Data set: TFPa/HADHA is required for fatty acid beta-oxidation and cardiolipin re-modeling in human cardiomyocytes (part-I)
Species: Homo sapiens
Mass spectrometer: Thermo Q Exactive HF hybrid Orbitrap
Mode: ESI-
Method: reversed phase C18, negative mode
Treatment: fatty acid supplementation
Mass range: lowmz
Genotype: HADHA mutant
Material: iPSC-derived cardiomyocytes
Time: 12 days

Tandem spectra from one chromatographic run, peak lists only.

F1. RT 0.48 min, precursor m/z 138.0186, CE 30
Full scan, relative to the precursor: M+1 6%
m/z: 82.157 92.451 108.020 129.317 138.019
int: 18 20 327 17 1000

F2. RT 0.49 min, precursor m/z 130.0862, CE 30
m/z: 89.013 98.937 130.086
int: 186 88 1000

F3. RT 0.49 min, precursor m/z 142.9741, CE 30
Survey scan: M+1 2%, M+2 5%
m/z: 107.128 122.077
int: 1000 933

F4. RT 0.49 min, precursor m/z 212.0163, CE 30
m/z: 92.049 134.027 136.043 141.001 146.096 148.112 156.012
int: 317 54 213 305 450 1000 224

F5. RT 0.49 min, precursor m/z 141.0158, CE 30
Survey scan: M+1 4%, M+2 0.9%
m/z: 112.226 116.326 132.911
int: 1000 895 833

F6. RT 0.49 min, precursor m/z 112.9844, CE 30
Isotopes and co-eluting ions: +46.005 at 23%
m/z: 72.696 75.171 91.946
int: 1000 972 931

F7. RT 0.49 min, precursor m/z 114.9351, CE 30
m/z: 97.931 114.935
int: 20 1000

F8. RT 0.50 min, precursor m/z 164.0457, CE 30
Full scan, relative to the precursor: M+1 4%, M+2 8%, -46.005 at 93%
m/z: 107.024 122.035 147.044 164.046
int: 31 1000 128 531

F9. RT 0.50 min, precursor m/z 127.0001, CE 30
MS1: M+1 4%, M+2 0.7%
m/z: 75.000 109.708
int: 1000 905

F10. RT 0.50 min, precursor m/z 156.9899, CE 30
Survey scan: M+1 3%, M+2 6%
m/z: 89.013 89.023 91.029 98.938 113.925 114.933 130.040
int: 38 187 31 301 1000 40 166

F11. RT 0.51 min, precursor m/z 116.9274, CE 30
m/z: 90.008 99.925 116.927
int: 21 261 1000

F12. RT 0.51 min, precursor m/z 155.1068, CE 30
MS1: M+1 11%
m/z: 76.134 84.006 84.779 150.309 155.107
int: 10 11 11 11 1000

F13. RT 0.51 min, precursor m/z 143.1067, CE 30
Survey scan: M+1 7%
m/z: 96.957 97.009 143.107
int: 26 25 1000

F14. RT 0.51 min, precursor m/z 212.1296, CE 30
m/z: 92.049 134.027 136.043 141.000 146.097 148.112 156.011
int: 301 59 248 346 479 1000 206

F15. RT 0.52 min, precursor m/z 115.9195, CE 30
m/z: 89.013 99.925 115.919
int: 458 124 1000

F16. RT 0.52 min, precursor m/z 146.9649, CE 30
m/z: 116.051
int: 1000

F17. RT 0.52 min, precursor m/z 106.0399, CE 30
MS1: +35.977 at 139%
m/z: 73.238 91.647 106.040
int: 28 29 1000

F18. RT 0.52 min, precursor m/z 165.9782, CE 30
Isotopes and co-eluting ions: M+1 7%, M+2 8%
m/z: 134.006 165.978
int: 51 1000

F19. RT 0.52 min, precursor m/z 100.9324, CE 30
m/z: 99.925 100.932
int: 759 1000

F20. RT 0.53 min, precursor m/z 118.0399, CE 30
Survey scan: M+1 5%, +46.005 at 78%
m/z: 91.029 100.925 118.040
int: 477 458 1000

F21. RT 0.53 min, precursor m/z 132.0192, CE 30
m/z: 77.013 88.039 91.029
int: 1000 600 768

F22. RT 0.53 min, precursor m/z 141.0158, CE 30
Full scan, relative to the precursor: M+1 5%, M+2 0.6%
m/z: 82.574 104.149 104.589
int: 791 869 1000

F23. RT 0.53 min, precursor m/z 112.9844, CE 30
m/z: 72.995 84.110 84.939 90.050 90.124 102.982 107.927
int: 1000 982 853 817 892 804 983

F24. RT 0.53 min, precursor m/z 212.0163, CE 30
m/z: 92.049 134.027 136.043 141.000 146.096 148.112 156.011
int: 292 62 222 328 474 1000 214

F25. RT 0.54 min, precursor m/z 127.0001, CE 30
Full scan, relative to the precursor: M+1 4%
m/z: 76.211
int: 1000

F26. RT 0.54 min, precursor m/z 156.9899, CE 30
m/z: 89.013 89.023 91.029 98.938 113.925 114.933 130.039
int: 40 32 35 415 1000 86 140

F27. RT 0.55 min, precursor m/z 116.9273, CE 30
m/z: 99.925 116.927
int: 234 1000

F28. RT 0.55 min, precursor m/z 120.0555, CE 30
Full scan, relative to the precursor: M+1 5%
m/z: 94.247 120.056
int: 63 1000

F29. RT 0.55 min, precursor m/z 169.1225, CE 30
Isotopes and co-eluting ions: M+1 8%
m/z: 142.040 169.123
int: 27 1000

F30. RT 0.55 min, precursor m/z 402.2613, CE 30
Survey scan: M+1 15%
m/z: 74.652 124.734 130.287 156.411 220.840 236.015
int: 719 794 732 781 1000 887

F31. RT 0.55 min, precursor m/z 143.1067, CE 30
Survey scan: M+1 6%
m/z: 99.924 116.024 143.106
int: 1000 256 248

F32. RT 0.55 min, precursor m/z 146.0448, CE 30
m/z: 102.055 108.461
int: 1000 246

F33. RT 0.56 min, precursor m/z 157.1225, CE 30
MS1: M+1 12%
m/z: 98.938 113.925 114.933 130.040 157.122
int: 23 69 5 7 1000

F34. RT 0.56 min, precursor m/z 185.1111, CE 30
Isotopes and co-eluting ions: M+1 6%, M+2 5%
m/z: 72.992 94.902 116.928 140.053 158.036 159.959 177.050 180.782 185.111
int: 18 11 12 79 17 11 15 11 1000

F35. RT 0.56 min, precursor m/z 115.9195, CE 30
m/z: 78.078 89.013 93.974 99.925 115.920
int: 75 490 68 336 1000

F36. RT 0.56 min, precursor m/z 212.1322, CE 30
m/z: 92.049 134.027 136.043 141.001 146.097 148.112 156.012 212.136
int: 279 62 193 318 468 1000 208 87

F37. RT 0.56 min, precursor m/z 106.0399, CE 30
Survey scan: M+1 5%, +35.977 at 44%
m/z: 106.040
int: 1000

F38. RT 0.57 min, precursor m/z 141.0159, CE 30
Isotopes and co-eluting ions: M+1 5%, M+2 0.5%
m/z: 110.697 122.174 136.891 141.020
int: 548 575 557 1000

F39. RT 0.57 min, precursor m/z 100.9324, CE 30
m/z: 99.925 100.932 100.966 101.060
int: 726 1000 18 17

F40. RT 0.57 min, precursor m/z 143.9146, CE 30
m/z: 99.925 129.032 143.914
int: 1000 39 51

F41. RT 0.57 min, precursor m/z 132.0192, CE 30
m/z: 77.013 86.956 88.039 91.029 115.003 119.897 121.048
int: 1000 233 582 308 283 292 230

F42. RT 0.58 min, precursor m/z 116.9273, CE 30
m/z: 90.008 99.925 116.927
int: 11 230 1000

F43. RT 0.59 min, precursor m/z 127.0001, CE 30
m/z: 126.904
int: 1000

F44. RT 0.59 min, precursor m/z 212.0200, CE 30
m/z: 92.049 134.027 136.043 141.000 146.097 148.112 156.012
int: 264 53 221 289 429 1000 197

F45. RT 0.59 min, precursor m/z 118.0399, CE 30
m/z: 91.029 100.925 118.040
int: 478 964 1000

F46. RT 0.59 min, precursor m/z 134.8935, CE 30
m/z: 94.076 99.925 134.894
int: 16 22 1000

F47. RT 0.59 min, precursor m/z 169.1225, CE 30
m/z: 81.021 113.924 115.029 120.879 125.095 142.040 161.815 169.123
int: 24 23 33 25 35 189 25 1000

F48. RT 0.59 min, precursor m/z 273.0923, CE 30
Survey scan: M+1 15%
m/z: 93.033 273.092
int: 1000 408

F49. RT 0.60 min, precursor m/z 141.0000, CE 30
m/z: 92.767
int: 1000

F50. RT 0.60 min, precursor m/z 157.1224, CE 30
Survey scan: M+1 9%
m/z: 98.938 113.925 130.040 157.122
int: 29 56 16 1000

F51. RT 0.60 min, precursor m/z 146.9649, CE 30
m/z: 83.621 85.960 101.234 104.953 124.790 135.845
int: 827 824 875 902 871 1000

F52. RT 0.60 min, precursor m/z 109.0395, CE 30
m/z: 79.408 82.029 109.039
int: 130 263 1000

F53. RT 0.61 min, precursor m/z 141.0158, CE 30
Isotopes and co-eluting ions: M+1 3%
m/z: 95.674 102.255 122.211 126.196 134.622 136.513 141.019
int: 266 227 278 262 230 254 1000

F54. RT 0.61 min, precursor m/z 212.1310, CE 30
m/z: 92.049 136.043 141.001 146.097 148.112 156.011
int: 316 203 307 442 1000 220

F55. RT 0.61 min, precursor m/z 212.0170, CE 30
m/z: 92.049 134.027 136.043 141.000 146.097 148.112 156.011
int: 281 52 243 345 465 1000 223

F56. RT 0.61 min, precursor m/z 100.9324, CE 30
m/z: 99.925 100.932 100.966 101.194
int: 742 1000 13 11

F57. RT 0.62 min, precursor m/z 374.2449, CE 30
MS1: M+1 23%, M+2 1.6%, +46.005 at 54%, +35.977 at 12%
m/z: 374.130 374.156 374.245 374.354
int: 7 5 1000 6

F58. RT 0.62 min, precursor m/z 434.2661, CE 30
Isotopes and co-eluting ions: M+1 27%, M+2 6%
m/z: 374.245
int: 1000

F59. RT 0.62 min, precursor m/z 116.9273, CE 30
m/z: 99.925 116.927
int: 239 1000

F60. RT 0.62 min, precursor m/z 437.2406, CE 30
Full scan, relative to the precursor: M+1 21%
m/z: 109.155 131.742 146.560 189.175 207.622 209.666 212.969 304.240
int: 120 96 105 106 99 109 1000 115

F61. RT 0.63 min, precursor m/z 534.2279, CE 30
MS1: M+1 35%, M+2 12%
m/z: 100.932 102.937 115.920 158.975 217.916 220.817 308.092 461.683
int: 394 35 1000 630 38 39 39 42

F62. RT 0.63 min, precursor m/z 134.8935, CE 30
m/z: 70.384 99.925 134.894
int: 12 17 1000

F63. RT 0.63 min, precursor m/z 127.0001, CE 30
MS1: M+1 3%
m/z: 97.774
int: 1000

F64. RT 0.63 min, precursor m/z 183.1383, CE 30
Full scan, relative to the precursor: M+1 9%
m/z: 73.059 88.006 99.925 112.984 115.920 128.024 138.935 142.040 156.019 156.055 183.138
int: 9 10 15 13 31 15 14 12 17 19 1000

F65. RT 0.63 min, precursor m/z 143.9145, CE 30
m/z: 99.925 143.914
int: 1000 110

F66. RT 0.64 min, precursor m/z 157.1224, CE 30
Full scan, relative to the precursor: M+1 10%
m/z: 74.960 89.013 98.938 113.925 114.933 116.024 130.040 157.122
int: 11 12 104 299 11 15 31 1000

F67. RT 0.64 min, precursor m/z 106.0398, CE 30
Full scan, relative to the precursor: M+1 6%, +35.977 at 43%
m/z: 79.029 106.040
int: 31 1000

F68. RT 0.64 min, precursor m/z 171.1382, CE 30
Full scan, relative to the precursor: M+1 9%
m/z: 99.924 115.920 127.112 144.019 144.056 171.138
int: 23 5 13 15 6 1000

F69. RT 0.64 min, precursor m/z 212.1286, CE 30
m/z: 92.049 134.027 136.043 141.001 146.096 148.112 156.011
int: 307 65 240 322 492 1000 234

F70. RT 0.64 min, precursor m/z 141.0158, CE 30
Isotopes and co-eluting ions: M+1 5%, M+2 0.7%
m/z: 88.310 96.700 97.362 110.615 120.258 127.775 141.019
int: 483 552 534 507 538 571 1000

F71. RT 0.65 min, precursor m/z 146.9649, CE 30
m/z: 76.634 79.578
int: 946 1000

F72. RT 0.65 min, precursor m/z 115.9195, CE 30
m/z: 89.013 99.924 115.920
int: 635 143 1000

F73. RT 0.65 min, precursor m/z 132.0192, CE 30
m/z: 74.030 77.013 88.039 91.029
int: 242 1000 312 381

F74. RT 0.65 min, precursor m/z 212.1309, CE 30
m/z: 92.049 134.027 136.043 141.000 146.097 148.112 156.011
int: 289 58 203 269 451 1000 196
